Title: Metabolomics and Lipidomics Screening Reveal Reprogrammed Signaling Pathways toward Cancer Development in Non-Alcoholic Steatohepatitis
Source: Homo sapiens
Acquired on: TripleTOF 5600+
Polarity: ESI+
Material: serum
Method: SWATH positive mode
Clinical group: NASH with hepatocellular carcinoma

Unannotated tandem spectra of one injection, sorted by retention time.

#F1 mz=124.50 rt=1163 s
mz = [58.0660, 59.0495, 59.0727, 65.0395, 66.0435, 72.0821, 73.0660, 77.0420, 79.0546, 80.0269, 93.0349, 93.0567, 114.0926, 118.0873, 119.0867, 121.0299, 122.0310, 122.0931];
intensity = [17, 18, 8, 100, 7, 7, 10, 6, 5, 10, 23, 5, 5, 29, 5, 91, 6, 5];

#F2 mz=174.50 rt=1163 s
mz = [65.0394, 66.0427, 73.0659, 93.0339, 102.0902, 105.0730, 120.0829, 121.0285, 122.0333, 133.0639, 135.0442, 149.0233, 150.0269, 151.0269, 158.0996, 158.1539, 162.1158, 163.1270];
intensity = [15, 4, 6, 5, 4, 4, 5, 22, 7, 4, 8, 100, 21, 4, 4, 25, 5, 4];

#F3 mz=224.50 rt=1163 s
mz = [57.0699, 65.0375, 93.0322, 121.0271, 129.0685, 149.0228, 149.1134, 150.0245, 159.0659, 177.0556, 204.1475, 205.1585, 206.1616, 207.1627, 217.1041, 219.1743, 220.1791, 221.1779];
intensity = [4, 6, 3, 12, 2, 100, 2, 14, 4, 4, 2, 14, 3, 3, 4, 3, 6, 2];

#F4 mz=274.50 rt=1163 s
mz = [57.0696, 60.0807, 121.0275, 149.0220, 150.0256, 151.0284, 205.0859, 206.0882, 256.3003];
intensity = [3, 2, 6, 100, 22, 3, 9, 2, 1];

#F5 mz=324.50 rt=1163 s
mz = [59.0585, 112.8942, 147.0804, 149.0239, 227.2025, 279.2321, 297.2447, 300.9986, 301.1429, 302.1453, 304.3034, 305.3071, 307.2514, 312.3278, 317.1161, 318.1201, 319.1175, 319.2277];
intensity = [7, 6, 10, 11, 6, 13, 7, 5, 82, 18, 19, 7, 6, 7, 100, 28, 16, 6];

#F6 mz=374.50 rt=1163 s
mz = [106.0858, 112.8971, 129.0197, 149.0242, 163.0762, 185.0811, 223.0669, 227.2027, 259.1570, 273.0719, 351.2420, 355.0721, 355.2878, 356.3839, 361.2184, 365.2697, 368.3150, 369.3162];
intensity = [27, 27, 59, 100, 42, 87, 22, 72, 71, 43, 24, 58, 33, 24, 39, 34, 94, 23];

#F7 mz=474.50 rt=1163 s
mz = [163.0749, 181.0504, 207.0645, 209.0814, 227.1980, 235.0609, 253.0717, 309.1342, 341.0166, 341.3049, 342.3088, 383.2075, 384.2070, 429.0888, 445.1157, 457.2800, 464.3168, 465.3448];
intensity = [20, 49, 40, 20, 24, 27, 86, 87, 25, 77, 25, 100, 30, 23, 32, 79, 26, 31];

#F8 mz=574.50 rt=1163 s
mz = [279.1609, 301.1426, 302.1443, 317.1159, 318.1193, 319.1179, 550.6295, 551.3127, 556.4347, 557.4504, 559.4727, 560.4712, 561.3259, 561.4828, 562.3209, 563.3326, 564.3457, 570.4306];
intensity = [8, 100, 23, 94, 21, 10, 11, 6, 6, 7, 15, 7, 7, 6, 26, 18, 7, 11];

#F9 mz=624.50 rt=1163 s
mz = [184.0744, 221.0826, 281.0530, 355.0685, 356.0702, 357.0717, 606.4402, 607.3938, 608.3889, 610.1846, 611.1863, 612.1873, 613.1953, 615.4413, 617.4449, 619.3990, 620.4351, 621.3927];
intensity = [29, 12, 12, 67, 17, 15, 12, 15, 13, 100, 59, 38, 22, 25, 22, 13, 20, 18];

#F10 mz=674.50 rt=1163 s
mz = [184.0727, 341.0223, 429.0891, 653.4196, 655.3860, 656.3752, 657.3824, 658.3569, 658.4475, 659.4059, 661.3845, 661.4411, 662.3769, 663.4161, 664.4178, 665.4483, 666.4171, 671.3347];
intensity = [100, 41, 46, 40, 70, 26, 29, 27, 28, 37, 26, 32, 35, 26, 29, 53, 26, 28];

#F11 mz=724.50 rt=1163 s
mz = [184.0714, 429.2395, 701.3493, 701.5496, 702.5588, 703.5578, 706.4251, 708.4730, 709.4592, 710.3221, 711.4197, 716.5051, 717.5569, 718.5455, 720.5077, 721.5283, 722.5051, 724.4953];
intensity = [100, 22, 25, 54, 27, 21, 27, 26, 42, 24, 21, 24, 60, 21, 21, 28, 77, 31];

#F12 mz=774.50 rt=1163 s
mz = [184.0712, 562.3292, 750.5285, 752.5159, 753.4916, 755.4911, 757.3527, 758.2258, 758.5718, 759.2166, 760.2134, 762.4739, 766.5268, 767.5386, 768.5089, 769.4575, 769.5508, 770.5166];
intensity = [17, 9, 18, 15, 19, 9, 11, 26, 14, 25, 23, 12, 100, 44, 20, 10, 20, 11];

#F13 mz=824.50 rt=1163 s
mz = [184.0742, 479.2595, 793.5486, 794.5229, 800.5792, 801.4465, 802.5945, 805.4089, 805.5500, 807.4516, 808.5255, 810.5569, 811.5586, 812.5633, 814.5670, 815.5560, 815.6910, 817.5585];
intensity = [4, 5, 7, 4, 5, 7, 6, 6, 5, 5, 11, 100, 52, 26, 5, 5, 5, 7];

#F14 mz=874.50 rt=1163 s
mz = [284.3313, 599.4977, 602.4796, 660.4288, 736.3655, 778.3126, 852.5393, 854.5790, 855.5923, 856.5887, 859.5404, 862.4865, 868.5134, 869.5567, 870.4641, 870.5560, 871.5477, 874.5010];
intensity = [5, 8, 6, 6, 7, 5, 9, 100, 47, 12, 9, 6, 6, 12, 5, 10, 10, 8];

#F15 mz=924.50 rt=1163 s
mz = [628.5410, 696.3712, 756.3436, 900.6042, 902.5478, 903.5748, 904.5743, 906.2578, 908.2732, 909.5192, 910.2518, 913.6408, 915.3497, 919.5342, 920.5366, 920.6589, 921.6025, 922.5161];
intensity = [12, 12, 17, 16, 14, 13, 23, 20, 12, 15, 13, 12, 13, 100, 64, 25, 15, 28];

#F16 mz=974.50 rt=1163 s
mz = [482.3309, 496.2419, 616.4394, 768.2975, 951.5319, 958.5887, 962.1862, 963.1282, 963.5548, 964.1541, 964.5645, 964.6417, 967.5217, 968.5338, 970.0303, 970.5942, 971.5999, 972.1715];
intensity = [29, 29, 27, 36, 39, 47, 27, 44, 100, 27, 53, 37, 31, 31, 27, 30, 27, 27];

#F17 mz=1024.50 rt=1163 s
mz = [112.8949, 946.1940, 954.1777, 970.1050, 1002.4580, 1002.6042, 1007.6054, 1008.6117, 1009.6265, 1011.6357, 1015.5563, 1016.1240, 1016.7273, 1016.9448, 1017.9795, 1018.6240, 1020.6261, 1022.3751];
intensity = [36, 36, 34, 44, 40, 45, 85, 100, 38, 57, 30, 30, 40, 48, 40, 45, 45, 38];

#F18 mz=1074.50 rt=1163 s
mz = [284.3333, 562.3232, 1051.6111, 1052.3330, 1052.6273, 1053.5527, 1053.9441, 1054.6111, 1054.9602, 1056.2627, 1058.3521, 1061.8972, 1063.4810, 1066.6794, 1067.6754, 1067.8744, 1068.6486, 1070.6174];
intensity = [39, 41, 50, 27, 50, 38, 100, 31, 83, 27, 34, 31, 27, 31, 29, 35, 37, 27];

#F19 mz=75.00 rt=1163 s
mz = [51.0245, 53.0020, 55.0539, 56.0492, 57.0336, 57.0742, 58.0300, 58.0631, 59.0498, 60.0520, 60.0826, 61.0327, 68.0494, 69.0441, 70.0659, 72.0470, 72.0823, 73.0659];
intensity = [2, 12, 4, 3, 1, 3, 5, 2, 100, 9, 2, 9, 3, 19, 7, 5, 3, 3];

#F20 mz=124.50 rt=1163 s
mz = [58.0661, 59.0501, 59.0730, 65.0396, 66.0425, 72.0826, 73.0653, 77.0397, 79.0565, 80.0263, 91.0556, 93.0357, 108.0833, 115.0592, 118.0881, 121.0307, 122.0315, 122.0986];
intensity = [19, 19, 5, 89, 6, 8, 8, 5, 5, 12, 7, 29, 5, 4, 36, 100, 9, 11];

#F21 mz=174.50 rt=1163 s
mz = [65.0376, 66.0444, 73.0653, 91.0523, 93.0314, 102.0918, 121.0284, 122.0333, 133.0687, 135.0453, 135.1057, 149.0246, 150.0284, 151.0329, 152.1449, 158.1032, 158.1548, 163.0401];
intensity = [18, 5, 8, 5, 9, 5, 19, 7, 5, 8, 8, 100, 24, 4, 4, 4, 32, 7];

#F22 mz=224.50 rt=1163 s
mz = [57.0695, 65.0379, 91.0534, 119.0862, 121.0284, 129.0673, 140.9991, 145.0972, 149.0233, 150.0270, 159.0646, 177.0571, 177.1275, 205.1577, 206.1593, 217.1070, 220.1791, 222.1187];
intensity = [3, 4, 3, 3, 13, 2, 3, 2, 100, 10, 3, 2, 2, 17, 3, 3, 6, 3];

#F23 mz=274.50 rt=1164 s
mz = [57.0695, 60.0802, 121.0283, 149.0217, 150.0251, 151.0267, 205.0844, 206.0879, 256.3004];
intensity = [4, 2, 6, 100, 20, 2, 8, 3, 1];

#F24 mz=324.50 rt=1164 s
mz = [91.0556, 112.8983, 147.0815, 149.0258, 175.1137, 227.2037, 240.2698, 279.1588, 279.2359, 297.2448, 300.9952, 301.1445, 302.1475, 304.3038, 317.1178, 318.1216, 319.1191, 319.2261];
intensity = [5, 6, 12, 9, 8, 10, 6, 6, 13, 7, 7, 70, 19, 16, 100, 31, 13, 5];

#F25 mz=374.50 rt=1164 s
mz = [106.0864, 129.0183, 149.0242, 163.0751, 185.0808, 227.2017, 259.1530, 273.0679, 299.1632, 307.2631, 355.0669, 355.2807, 356.3889, 357.0692, 361.2245, 365.1481, 368.3146, 371.0943];
intensity = [21, 36, 85, 27, 49, 89, 27, 34, 24, 20, 29, 31, 21, 22, 32, 24, 100, 22];

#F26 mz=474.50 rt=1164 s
mz = [163.0744, 181.0486, 207.0658, 227.1976, 235.0578, 253.0702, 309.1326, 341.0148, 341.3033, 383.2053, 384.2061, 429.0853, 445.1171, 457.2735, 459.2796, 463.3382, 464.3139, 465.3416];
intensity = [29, 39, 42, 31, 30, 84, 95, 28, 82, 100, 32, 26, 39, 77, 36, 29, 40, 35];

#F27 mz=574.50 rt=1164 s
mz = [279.2321, 301.1436, 302.1488, 317.1168, 318.1204, 319.1207, 503.2562, 550.3500, 550.6258, 557.4483, 558.2451, 559.4763, 561.4885, 562.3280, 563.3367, 564.3423, 565.3545, 570.4283];
intensity = [14, 100, 22, 93, 15, 10, 12, 12, 15, 13, 11, 34, 16, 66, 41, 21, 11, 12];

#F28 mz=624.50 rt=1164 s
mz = [184.0735, 221.0836, 281.0535, 355.0710, 356.0704, 357.0678, 603.4248, 610.1852, 611.1911, 612.1853, 613.1904, 613.4384, 615.4439, 616.1818, 616.4510, 617.4613, 619.4799, 621.4078];
intensity = [29, 16, 13, 53, 17, 15, 12, 100, 66, 51, 27, 14, 25, 17, 12, 17, 14, 15];

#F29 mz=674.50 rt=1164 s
mz = [184.0742, 355.0706, 429.0915, 616.1798, 647.4520, 653.3839, 653.4425, 654.4485, 655.3906, 656.3940, 657.3630, 659.3892, 660.3737, 662.4335, 663.4368, 664.4507, 665.4294, 667.3835];
intensity = [100, 27, 56, 32, 31, 32, 28, 29, 83, 27, 41, 59, 25, 27, 52, 52, 53, 27];

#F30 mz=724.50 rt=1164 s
mz = [184.0728, 644.5004, 701.3736, 701.5618, 702.5562, 703.5516, 705.4547, 706.5186, 707.4363, 709.4727, 711.5180, 713.3748, 715.4561, 717.5587, 718.5533, 719.4001, 720.4361, 722.4964];
intensity = [76, 17, 20, 61, 35, 32, 20, 21, 24, 43, 17, 17, 17, 50, 31, 17, 16, 100];

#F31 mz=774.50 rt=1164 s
mz = [184.0736, 479.2845, 749.4902, 750.5240, 752.5204, 755.4797, 756.5091, 757.4292, 758.2255, 758.5167, 759.2291, 760.2235, 761.2158, 766.5255, 767.5369, 768.5234, 769.5306, 770.5089];
intensity = [12, 12, 16, 9, 9, 14, 9, 8, 34, 16, 27, 16, 11, 100, 45, 11, 9, 11];

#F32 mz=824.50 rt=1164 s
mz = [184.0709, 793.5258, 794.4860, 794.5233, 800.5692, 801.3394, 803.4876, 807.4849, 808.4984, 808.5814, 809.4673, 810.5557, 811.5574, 812.5688, 813.5546, 817.4805, 818.4456, 818.5883];
intensity = [5, 5, 4, 4, 7, 4, 6, 4, 6, 4, 5, 100, 53, 17, 6, 7, 4, 4];

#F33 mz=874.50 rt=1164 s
mz = [546.5378, 600.4883, 602.4742, 662.4214, 734.3765, 852.5322, 853.4171, 853.4947, 854.5886, 855.5806, 856.5759, 861.4398, 864.6057, 869.5522, 869.6064, 870.5804, 871.5319, 871.6005];
intensity = [6, 5, 7, 8, 6, 6, 6, 5, 100, 50, 19, 7, 10, 9, 6, 9, 7, 7];

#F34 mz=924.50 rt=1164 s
mz = [604.4656, 627.5414, 754.3031, 888.2084, 901.5624, 906.9727, 908.5818, 909.2636, 910.2579, 910.5300, 912.5627, 914.3382, 919.4666, 919.5350, 920.5416, 920.6534, 921.6473, 922.6608];
intensity = [13, 24, 13, 14, 22, 14, 17, 16, 17, 20, 21, 14, 21, 100, 48, 29, 22, 18];

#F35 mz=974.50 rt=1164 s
mz = [559.2406, 562.3187, 563.3337, 904.1791, 918.1845, 952.6079, 956.4474, 958.1500, 962.6665, 963.5770, 964.5093, 964.6073, 965.5562, 966.5679, 968.0827, 970.5625, 971.4836, 972.6243];
intensity = [24, 34, 29, 30, 21, 19, 20, 27, 25, 100, 25, 42, 27, 31, 34, 25, 25, 20];

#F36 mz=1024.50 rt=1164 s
mz = [459.1655, 562.3273, 563.3190, 1003.5896, 1003.8760, 1004.5831, 1005.9263, 1006.4464, 1007.5663, 1007.7105, 1008.5994, 1009.6025, 1012.3236, 1016.2095, 1018.0110, 1019.6970, 1021.6009, 1022.0369];
intensity = [33, 67, 25, 34, 36, 34, 37, 34, 34, 49, 100, 29, 24, 34, 24, 34, 24, 68];

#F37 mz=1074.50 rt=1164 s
mz = [562.3241, 958.1909, 1051.6184, 1053.9568, 1054.3019, 1054.9368, 1054.9976, 1055.5928, 1055.9645, 1056.6785, 1058.2235, 1062.6920, 1066.6913, 1067.5884, 1068.6744, 1069.6250, 1070.3356, 1070.5424];
intensity = [38, 30, 71, 100, 66, 40, 45, 68, 37, 42, 42, 34, 26, 47, 40, 32, 42, 42];

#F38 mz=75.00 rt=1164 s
mz = [51.0221, 53.0018, 53.0380, 55.0544, 57.0305, 58.0316, 58.8687, 59.0492, 60.0497, 60.0800, 61.0344, 65.0393, 67.0489, 69.0448, 70.0619, 72.0427, 72.0811];
intensity = [3, 14, 6, 6, 2, 3, 1, 100, 8, 3, 15, 3, 2, 21, 5, 5, 1];

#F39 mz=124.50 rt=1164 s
mz = [58.0648, 59.0490, 59.0706, 65.0377, 66.0423, 67.0507, 73.0638, 77.0379, 80.0241, 93.0324, 93.0561, 108.0818, 109.0100, 115.0528, 118.0858, 121.0294, 122.0296, 122.0987];
intensity = [12, 17, 5, 100, 6, 5, 8, 8, 7, 26, 4, 4, 6, 4, 36, 97, 6, 12];

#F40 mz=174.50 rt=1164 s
mz = [65.0378, 77.0379, 91.0541, 93.0322, 102.0882, 115.0527, 121.0269, 133.0664, 135.0437, 135.0993, 143.0720, 149.0221, 149.1241, 150.0260, 158.1538, 162.1126, 163.0370, 170.0974];
intensity = [20, 5, 7, 5, 5, 5, 18, 5, 8, 7, 5, 100, 5, 30, 28, 8, 10, 6];

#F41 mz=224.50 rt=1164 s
mz = [57.0700, 65.0392, 69.0696, 121.0279, 129.0674, 133.0976, 145.1005, 149.0232, 150.0268, 159.0663, 165.0568, 173.0805, 177.0544, 205.1576, 207.1686, 217.1049, 219.1736, 220.1794];
intensity = [4, 5, 3, 14, 3, 3, 3, 100, 13, 5, 3, 3, 3, 14, 3, 3, 5, 5];

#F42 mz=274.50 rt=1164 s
mz = [57.0690, 60.0799, 121.0284, 149.0216, 150.0250, 151.0280, 205.0857, 206.0895, 256.2971];
intensity = [2, 2, 5, 100, 17, 2, 8, 2, 1];

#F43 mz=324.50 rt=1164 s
mz = [59.0594, 112.8949, 147.0791, 149.0207, 163.0768, 175.1120, 227.1989, 279.2313, 281.2451, 297.2426, 300.9949, 301.1403, 302.1436, 304.2993, 317.1137, 318.1148, 319.1104, 319.2269];
intensity = [8, 10, 14, 9, 7, 12, 13, 19, 8, 9, 9, 74, 16, 14, 100, 24, 20, 7];

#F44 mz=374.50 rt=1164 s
mz = [106.0851, 129.0166, 149.0223, 163.0727, 185.0798, 227.1985, 259.1544, 273.0659, 299.1632, 349.2816, 355.0669, 355.2764, 356.3861, 361.2214, 363.3050, 366.2846, 368.3151, 369.3130];
intensity = [18, 28, 100, 25, 57, 87, 46, 49, 21, 18, 30, 25, 20, 26, 24, 20, 94, 34];

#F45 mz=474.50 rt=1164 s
mz = [181.0480, 227.1996, 235.0589, 253.0694, 309.1317, 341.0201, 341.3041, 342.3056, 383.2057, 429.0832, 445.1229, 445.3305, 447.3438, 457.2662, 459.2716, 463.3362, 464.3134, 465.3286];
intensity = [32, 25, 29, 81, 84, 21, 100, 37, 90, 33, 34, 21, 39, 66, 38, 27, 54, 51];

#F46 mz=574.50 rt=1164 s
mz = [149.0248, 279.1606, 279.2329, 301.1436, 302.1496, 317.1179, 318.1204, 319.1145, 319.2326, 503.2628, 550.6337, 557.4520, 559.4684, 561.4841, 562.3300, 563.3320, 564.3325, 567.2974];
intensity = [6, 12, 5, 59, 14, 100, 26, 13, 6, 10, 8, 7, 16, 6, 41, 29, 9, 8];

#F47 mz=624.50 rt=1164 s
mz = [184.0728, 221.0842, 281.0514, 355.0702, 356.0711, 357.0708, 562.3273, 604.4136, 607.3721, 610.1837, 611.1813, 612.1736, 613.1843, 615.4397, 617.4438, 619.3981, 619.4883, 621.4051];
intensity = [35, 19, 18, 59, 22, 18, 16, 19, 20, 100, 57, 41, 33, 31, 33, 21, 23, 20];

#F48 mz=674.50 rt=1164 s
mz = [184.0732, 341.0201, 355.0674, 429.0866, 430.0897, 431.0825, 653.4266, 655.3859, 656.3964, 657.2510, 657.3751, 658.3560, 661.4003, 663.4346, 664.4392, 665.4204, 667.4434, 672.4692];
intensity = [100, 29, 35, 70, 30, 29, 42, 87, 47, 31, 37, 37, 35, 33, 49, 72, 37, 34];

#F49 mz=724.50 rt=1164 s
mz = [184.0724, 700.4151, 701.4363, 701.5544, 702.4194, 702.5627, 703.5697, 706.4782, 708.4906, 709.4063, 711.4502, 715.4008, 715.5448, 717.5543, 718.5632, 719.5692, 721.4848, 722.5038];
intensity = [51, 22, 17, 44, 14, 24, 18, 17, 29, 26, 16, 12, 18, 37, 26, 18, 14, 100];

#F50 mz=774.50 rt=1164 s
mz = [503.0986, 562.3318, 752.4895, 753.4523, 755.5089, 758.2277, 759.2405, 760.2135, 762.2206, 764.4995, 765.5089, 766.5351, 767.5305, 768.5499, 770.5381, 771.5297, 772.4930, 772.5709];
intensity = [7, 9, 10, 8, 10, 23, 21, 9, 8, 8, 8, 100, 44, 22, 7, 8, 7, 7];

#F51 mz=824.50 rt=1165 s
mz = [543.2577, 562.3300, 626.6270, 793.5416, 795.5348, 801.5839, 802.5977, 805.4000, 808.4705, 809.3807, 810.5623, 811.5683, 812.5611, 813.5624, 815.5190, 816.5495, 816.6121, 817.5497];
intensity = [4, 7, 4, 4, 7, 7, 5, 4, 4, 6, 100, 38, 14, 8, 7, 6, 4, 5];

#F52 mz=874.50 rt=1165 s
mz = [558.2345, 562.3289, 563.3281, 837.5722, 838.5692, 853.5416, 854.5858, 855.5916, 856.5883, 858.5536, 860.5457, 861.7884, 865.3749, 869.5232, 869.5795, 870.5635, 872.5517, 872.7778];
intensity = [14, 11, 9, 12, 10, 7, 100, 45, 19, 9, 10, 15, 8, 7, 13, 9, 7, 7];

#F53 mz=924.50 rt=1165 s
mz = [562.3248, 563.3068, 627.5281, 904.6024, 906.2748, 907.2471, 909.2655, 909.5580, 913.9966, 915.5571, 918.5637, 919.5417, 920.5445, 920.6465, 921.5464, 921.6782, 922.0228, 922.6451];
intensity = [46, 17, 33, 23, 34, 31, 25, 23, 17, 23, 21, 100, 68, 50, 19, 20, 44, 20];

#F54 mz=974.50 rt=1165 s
mz = [482.3186, 546.3476, 547.3635, 562.3262, 563.3248, 602.4708, 914.1887, 916.1667, 953.5496, 954.0468, 954.6140, 961.5292, 963.5679, 963.6575, 964.5513, 964.5920, 970.1149, 972.6678];
intensity = [57, 43, 22, 80, 29, 35, 43, 34, 34, 49, 34, 25, 100, 43, 37, 52, 40, 40];

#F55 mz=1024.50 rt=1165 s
mz = [520.2870, 524.3734, 525.3819, 546.3521, 558.2424, 562.3330, 1002.3999, 1002.8292, 1005.6486, 1005.6830, 1007.5854, 1009.8448, 1010.6325, 1012.5754, 1013.5731, 1014.5625, 1018.5879, 1022.6168];
intensity = [29, 32, 30, 61, 40, 100, 49, 31, 31, 33, 73, 33, 38, 58, 62, 40, 71, 49];

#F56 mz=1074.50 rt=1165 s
mz = [284.3338, 558.2421, 562.3311, 563.3364, 1051.5941, 1052.8370, 1053.9595, 1054.9926, 1056.3087, 1057.1029, 1060.7207, 1062.5999, 1062.7719, 1063.6254, 1066.5172, 1067.6437, 1068.7021, 1068.9027];
intensity = [34, 44, 100, 41, 42, 26, 78, 50, 48, 49, 39, 26, 52, 34, 42, 41, 39, 47];

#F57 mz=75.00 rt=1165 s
mz = [51.0250, 53.0041, 53.0390, 54.0090, 54.0358, 56.0513, 57.9879, 58.0661, 58.8703, 59.0507, 60.0525, 60.0829, 61.0316, 65.0405, 69.0449, 70.0677, 72.0449, 72.0823];
intensity = [3, 14, 9, 3, 3, 4, 2, 4, 2, 100, 7, 5, 18, 2, 17, 8, 3, 3];

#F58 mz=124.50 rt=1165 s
mz = [58.0664, 59.0506, 59.0732, 65.0396, 72.0820, 73.0654, 77.0385, 80.0267, 86.0601, 91.0539, 93.0343, 107.0737, 116.0576, 118.0864, 119.0869, 121.0294, 122.0337, 122.0976];
intensity = [24, 25, 13, 72, 9, 21, 10, 21, 8, 8, 30, 7, 8, 48, 8, 100, 7, 7];

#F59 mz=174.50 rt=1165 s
mz = [65.0373, 73.0626, 77.0373, 80.0238, 91.0522, 93.0325, 102.0902, 107.0470, 119.0480, 121.0269, 122.0301, 130.0660, 135.0422, 149.0220, 150.0251, 156.0793, 158.1525, 162.1144];
intensity = [18, 6, 5, 5, 6, 5, 5, 10, 5, 24, 5, 4, 8, 100, 21, 6, 35, 5];

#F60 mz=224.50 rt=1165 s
mz = [57.0699, 65.0373, 95.0863, 121.0274, 129.0678, 145.1002, 149.0231, 150.0269, 159.0649, 165.0558, 177.0511, 205.1598, 206.1594, 207.1654, 217.1052, 219.1738, 220.1812, 222.1114];
intensity = [4, 4, 3, 12, 4, 3, 100, 16, 4, 3, 3, 16, 4, 3, 3, 4, 7, 3];

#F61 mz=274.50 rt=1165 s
mz = [57.0694, 60.0798, 121.0286, 149.0223, 150.0264, 151.0274, 205.0855, 206.0895, 256.3007];
intensity = [3, 2, 5, 100, 15, 2, 8, 2, 1];

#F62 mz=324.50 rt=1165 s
mz = [91.0533, 112.8940, 147.0823, 149.0241, 199.1670, 227.2021, 279.2342, 297.2448, 300.9924, 301.1421, 302.1445, 304.3022, 305.3026, 307.2627, 317.1167, 318.1223, 319.1195, 319.2291];
intensity = [6, 9, 14, 10, 6, 10, 15, 10, 7, 77, 13, 25, 8, 9, 100, 26, 11, 10];

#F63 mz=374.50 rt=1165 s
mz = [106.0844, 129.0159, 149.0219, 163.0726, 185.0796, 227.1974, 259.1528, 266.9973, 273.0644, 279.2335, 331.2668, 349.2783, 355.0702, 355.2754, 365.2646, 368.3121, 369.3165, 371.2255];
intensity = [27, 24, 67, 25, 41, 63, 25, 16, 34, 17, 24, 22, 35, 21, 16, 100, 27, 18];

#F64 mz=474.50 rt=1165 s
mz = [181.0478, 227.1982, 235.0596, 253.0713, 309.1342, 341.0186, 341.3042, 342.3079, 383.2048, 384.2088, 429.0869, 445.1167, 447.3477, 457.2604, 458.2661, 459.2687, 463.3447, 464.3099];
intensity = [37, 28, 24, 66, 68, 37, 100, 26, 77, 22, 25, 38, 22, 66, 27, 33, 24, 44];

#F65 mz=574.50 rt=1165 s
mz = [104.1063, 279.1604, 301.1435, 302.1485, 317.1168, 318.1201, 319.1171, 503.2542, 550.6339, 558.2371, 559.4711, 560.4747, 562.3284, 563.3363, 564.3289, 565.3508, 567.2982, 570.4360];
intensity = [9, 9, 53, 9, 79, 16, 9, 21, 10, 7, 17, 7, 100, 46, 22, 11, 7, 6];

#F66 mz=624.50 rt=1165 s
mz = [184.0725, 221.0851, 355.0693, 356.0715, 545.3469, 546.3582, 562.3249, 607.3755, 610.1876, 611.1873, 612.1888, 613.1831, 615.4341, 616.1761, 617.4449, 619.4066, 620.4834, 621.3925];
intensity = [38, 21, 68, 22, 17, 19, 33, 17, 100, 67, 60, 27, 31, 21, 27, 22, 18, 36];

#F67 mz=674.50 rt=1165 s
mz = [184.0724, 341.0172, 355.0680, 429.0966, 430.0889, 503.2587, 562.3242, 650.4268, 653.3704, 655.3859, 655.4640, 656.3745, 661.4117, 662.4341, 664.4563, 665.4141, 667.4271, 669.3801];
intensity = [100, 30, 26, 37, 34, 26, 51, 28, 29, 54, 24, 27, 37, 35, 24, 46, 26, 23];

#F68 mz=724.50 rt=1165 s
mz = [177.1116, 184.0733, 562.3322, 701.5634, 702.5567, 703.3954, 705.4711, 708.4886, 709.4288, 710.4264, 711.4496, 713.3811, 717.5521, 718.5660, 719.5646, 721.4422, 722.5062, 724.4929];
intensity = [20, 83, 46, 53, 22, 21, 22, 25, 20, 21, 24, 27, 53, 20, 23, 20, 100, 26];

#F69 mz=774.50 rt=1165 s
mz = [177.1159, 184.0791, 562.3314, 563.3304, 749.5141, 750.5267, 751.5168, 752.4885, 755.5073, 756.2308, 758.2273, 758.5574, 759.2292, 760.2312, 766.5352, 767.5392, 768.5460, 770.1397];
intensity = [5, 6, 14, 6, 11, 6, 9, 12, 6, 8, 16, 7, 12, 9, 100, 39, 16, 7];

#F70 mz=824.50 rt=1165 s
mz = [184.0719, 284.3295, 558.2471, 562.3226, 563.3278, 582.4953, 793.5421, 794.5294, 807.3872, 810.5566, 811.5564, 812.5564, 813.5424, 816.5694, 817.2646, 817.4671, 817.6365, 818.4860];
intensity = [6, 5, 4, 15, 6, 5, 8, 6, 4, 100, 55, 13, 8, 5, 4, 4, 4, 7];

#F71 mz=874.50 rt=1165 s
mz = [546.3652, 562.3273, 600.5055, 602.4755, 680.4323, 837.5620, 852.5467, 854.5826, 855.5835, 856.5807, 857.5989, 859.0002, 860.5042, 861.4649, 861.5494, 866.5199, 869.5595, 870.5496];
intensity = [7, 19, 7, 6, 7, 10, 9, 100, 47, 26, 7, 7, 10, 6, 7, 6, 8, 16];

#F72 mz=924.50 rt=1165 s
mz = [546.3587, 562.3215, 563.3295, 627.5331, 687.4380, 828.2720, 842.2299, 900.5918, 901.4618, 904.0501, 911.5289, 912.5425, 918.5634, 919.5451, 920.5684, 921.3247, 922.0174, 922.5557];
intensity = [30, 95, 37, 27, 23, 23, 20, 19, 21, 20, 35, 17, 17, 100, 49, 18, 46, 22];

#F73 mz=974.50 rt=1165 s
mz = [495.2462, 562.3284, 563.3345, 690.3853, 898.1934, 918.1904, 951.5957, 955.7355, 958.1927, 959.4064, 960.0233, 960.1545, 963.5809, 964.4803, 964.5463, 965.5876, 966.5071, 966.5540];
intensity = [18, 100, 37, 18, 17, 19, 17, 17, 19, 17, 32, 28, 86, 26, 33, 33, 16, 16];

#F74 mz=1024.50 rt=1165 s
mz = [524.3727, 546.3511, 547.3577, 558.2379, 562.3306, 563.3337, 564.3187, 960.1545, 1000.7728, 1001.6283, 1004.8936, 1005.6763, 1006.6505, 1009.9164, 1010.2845, 1010.7485, 1018.5703, 1019.6156];
intensity = [38, 42, 13, 14, 100, 27, 20, 13, 14, 17, 21, 19, 26, 26, 14, 14, 15, 17];
